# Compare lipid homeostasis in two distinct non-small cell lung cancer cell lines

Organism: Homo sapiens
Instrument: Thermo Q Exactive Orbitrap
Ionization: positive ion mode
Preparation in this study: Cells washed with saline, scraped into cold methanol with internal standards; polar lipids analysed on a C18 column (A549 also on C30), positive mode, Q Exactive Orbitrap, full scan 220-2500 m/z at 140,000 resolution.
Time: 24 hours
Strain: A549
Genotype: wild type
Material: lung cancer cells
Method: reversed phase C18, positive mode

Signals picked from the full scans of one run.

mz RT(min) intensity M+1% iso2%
1042.9228 11.76 4.7e6 70 31
777.5770 11.76 3.9e6 - -
816.6105 11.76 3.9e6 - -
769.5480 11.77 5.6e7 43 -
771.5572 11.77 1.9e7 42 20
778.5789 11.77 3.8e6 - -
704.5214 11.77 3.5e6 49 -
766.5373 11.79 7.8e7 46 -
788.5189 11.79 1.6e7 55 -
791.5292 11.79 1.1e7 47 -
779.5837 11.79 4.4e6 - -
784.5842 11.80 7.8e7 - -
787.5940 11.80 7.5e7 45 24
806.5659 11.80 1.5e7 - -
745.5482 11.80 1.2e7 - -
742.5382 11.81 1.4e7 - -
674.5109 11.83 1.4e7 41 11
734.9647 11.83 4.2e6 81 -
1490.9075 11.83 3.9e6 96 48
1468.9247 11.84 3.7e6 90 40
743.6450 11.84 3.4e6 32 59
731.6057 11.86 5.4e7 46 23
753.5883 11.86 1.4e7 68 -
739.6323 11.86 4.0e6 47 99
716.5579 11.87 1.8e7 42 -
775.5933 11.88 4.3e7 44 21
772.5836 11.88 3.7e7 47 21
834.6005 11.88 9.9e6 - -
795.6207 11.88 9.2e6 - -
797.5778 11.88 9.1e6 49 -
794.5659 11.88 8.8e6 60 -
796.6241 11.88 8.3e6 - -
794.6173 11.88 7.8e6 - -
799.6342 11.88 7.8e6 40 47
793.6153 11.88 7.3e6 - -
792.6127 11.88 6.8e6 - -
798.6306 11.88 6.1e6 - -
740.5553 11.88 4.0e6 53 -
790.5677 11.90 6.0e6 43 -
520.5080 11.90 4.2e6 53 16
748.5266 11.92 6.6e7 49 16
751.5364 11.92 3.1e7 41 -
770.5083 11.92 1.5e7 50 16
769.5919 11.92 1.2e7 55 -
763.5751 11.92 9.8e6 - -
765.5801 11.92 9.7e6 - -
768.5877 11.92 9.3e6 - -
764.5758 11.92 8.3e6 - -
773.5192 11.92 7.6e6 38 15
763.6648 11.92 5.6e6 30 28
779.6296 11.92 3.9e6 - -
734.5684 11.93 1.1e8 49 21
737.5772 11.93 7.7e7 54 32
745.6055 11.93 7.0e7 - -
747.6117 11.93 6.6e7 67 78
746.6083 11.93 5.8e7 - -
744.6023 11.93 5.7e7 - -
743.5991 11.93 5.0e7 - -
742.5964 11.93 4.3e7 - -
751.6248 11.93 3.7e7 65 86
755.6387 11.93 3.1e7 63 85
740.5879 11.93 3.1e7 - -
741.5914 11.93 3.0e7 - -
718.5737 11.93 2.7e7 47 13
759.6517 11.93 1.9e7 44 55
756.5502 11.93 1.9e7 - -
757.5521 11.93 1.5e7 - -
665.5816 11.93 1.3e7 38 12
771.6010 11.93 8.8e6 - -
721.5837 11.93 7.7e6 47 23
796.5820 11.95 6.5e6 - -
766.5745 11.96 3.5e7 58 -
754.5364 11.96 1.0e7 71 -
799.5916 11.96 4.4e6 49 -
788.5550 11.96 3.8e6 56 -
847.6436 11.97 3.9e6 59 77
724.5268 11.99 3.2e8 48 16
727.5366 11.99 1.3e8 41 17
746.5086 11.99 5.4e7 48 -
733.5565 11.99 2.3e7 - -
731.5501 11.99 1.4e7 - -
837.6096 11.99 1.1e7 52 70
732.5531 11.99 1.1e7 - -
583.5076 11.99 4.7e6 44 15
768.4919 11.99 4.7e6 48 -
1451.0568 11.99 4.0e6 55 37
674.2882 12.01 2.4e7 31 9
700.5263 12.01 1.4e7 49 16
703.5361 12.01 4.0e6 - -
669.3330 12.02 2.7e8 30 6
774.5421 12.02 9.8e6 - -
742.5712 12.02 5.0e6 - -
610.1829 12.02 4.3e6 51 41
785.5752 12.04 5.4e7 46 -
797.6149 12.04 1.4e7 - -
796.6114 12.04 1.0e7 - -
777.5521 12.04 7.0e6 36 23
783.6612 12.05 1.8e7 60 85
760.5846 12.06 1.2e9 47 19
763.5939 12.06 7.1e8 48 25
771.6204 12.06 2.6e8 72 96
769.6140 12.06 2.2e8 - -
770.6170 12.06 2.0e8 - -
768.6111 12.06 1.7e8 - -
775.6332 12.06 1.6e8 43 50
766.6037 12.06 1.5e8 - -
767.6070 12.06 1.3e8 - -
779.6476 12.06 3.5e7 54 61
782.5650 12.08 9.3e7 46 -
718.5371 12.08 7.2e7 45 16
721.5471 12.08 3.6e7 46 24
1523.1711 12.08 2.3e7 78 76
793.6012 12.08 2.3e7 - -
792.5961 12.08 2.1e7 - -
1520.1611 12.08 1.7e7 100 72
791.5947 12.08 1.7e7 - -
790.5924 12.08 1.5e7 - -
731.5808 12.08 1.3e7 39 51
787.6730 12.08 1.0e7 44 50
730.5783 12.08 8.3e6 - -
727.5674 12.08 8.1e6 - -
728.5708 12.08 7.8e6 - -
833.6734 12.08 6.3e6 46 19
725.5607 12.08 5.8e6 - -
577.5176 12.08 5.5e6 37 -
741.5222 12.08 4.9e6 - -
729.5755 12.09 8.6e6 - -
726.5642 12.09 5.6e6 - -
743.5299 12.10 4.0e6 40 -
750.5428 12.12 8.0e7 47 18
753.5529 12.12 3.9e7 40 21
733.6210 12.12 8.5e6 45 23
740.5195 12.12 8.0e6 - -
748.5860 12.12 6.3e6 - -
864.5692 12.12 4.7e6 40 -
821.6392 12.12 4.1e6 - -
795.6074 12.13 2.1e7 - -
772.5252 12.13 1.2e7 54 -
775.5404 12.13 6.7e6 49 -
820.6356 12.13 3.5e6 - -
794.6034 12.14 2.5e7 - -
751.5956 12.14 3.6e6 50 -
603.5335 12.20 6.2e6 44 20
890.5849 12.20 3.5e6 65 27
786.6000 12.21 4.8e8 49 23
789.6095 12.21 4.6e8 45 27
744.5532 12.21 1.3e8 44 20
747.5631 12.21 1.1e8 41 26
808.5808 12.21 5.8e7 51 -
797.6381 12.21 2.7e7 73 -
834.5992 12.21 2.3e7 54 -
766.5348 12.21 2.1e7 47 -
795.6319 12.21 2.1e7 - -
796.6340 12.21 2.0e7 - -
792.5488 12.21 1.5e7 - -
803.6562 12.21 1.2e7 50 49
795.5633 12.21 1.2e7 56 -
837.6117 12.21 1.0e7 - -
757.5965 12.21 7.6e6 50 77
1575.2024 12.21 6.3e6 94 82
755.5910 12.21 5.9e6 - -
756.5944 12.21 5.8e6 - -
606.5440 12.21 5.4e6 34 28
797.5726 12.21 5.4e6 32 -
754.5872 12.21 4.9e6 - -
753.5843 12.21 4.8e6 - -
799.6433 12.22 3.1e7 59 77
768.5534 12.28 3.7e8 49 20
771.5630 12.28 8.9e7 43 33
781.5963 12.28 1.2e7 61 71
627.5338 12.28 1.2e7 48 18
779.5893 12.28 1.1e7 - -
778.5857 12.28 9.0e6 - -
818.6242 12.28 6.8e6 - -
777.5816 12.28 6.7e6 - -
1536.0967 12.28 4.8e6 100 66
827.6567 12.28 4.8e6 47 43
785.6105 12.28 4.2e6 - -
751.5943 12.28 4.1e6 44 -
810.5990 12.29 1.1e8 59 26
790.5347 12.29 5.8e7 49 -
813.6085 12.29 5.1e7 48 -
793.5468 12.29 1.4e7 38 -
832.5815 12.29 1.3e7 57 -
780.5926 12.29 1.1e7 - -
823.6419 12.29 1.1e7 67 74
821.6339 12.29 1.0e7 82 -
776.5788 12.29 7.9e6 - -
820.6312 12.29 7.3e6 - -
819.6266 12.29 7.2e6 - -
738.5427 12.30 1.2e7 48 -
741.5537 12.30 8.7e6 44 23
728.6096 12.30 5.1e6 - -
718.5736 12.32 1.7e7 49 -
812.5166 12.32 4.6e6 45 -
724.5982 12.32 4.1e6 51 107
730.6181 12.32 3.5e6 - -
720.5890 12.38 1.2e7 47 -
731.6254 12.38 4.9e6 69 101
735.6388 12.38 4.0e6 45 70
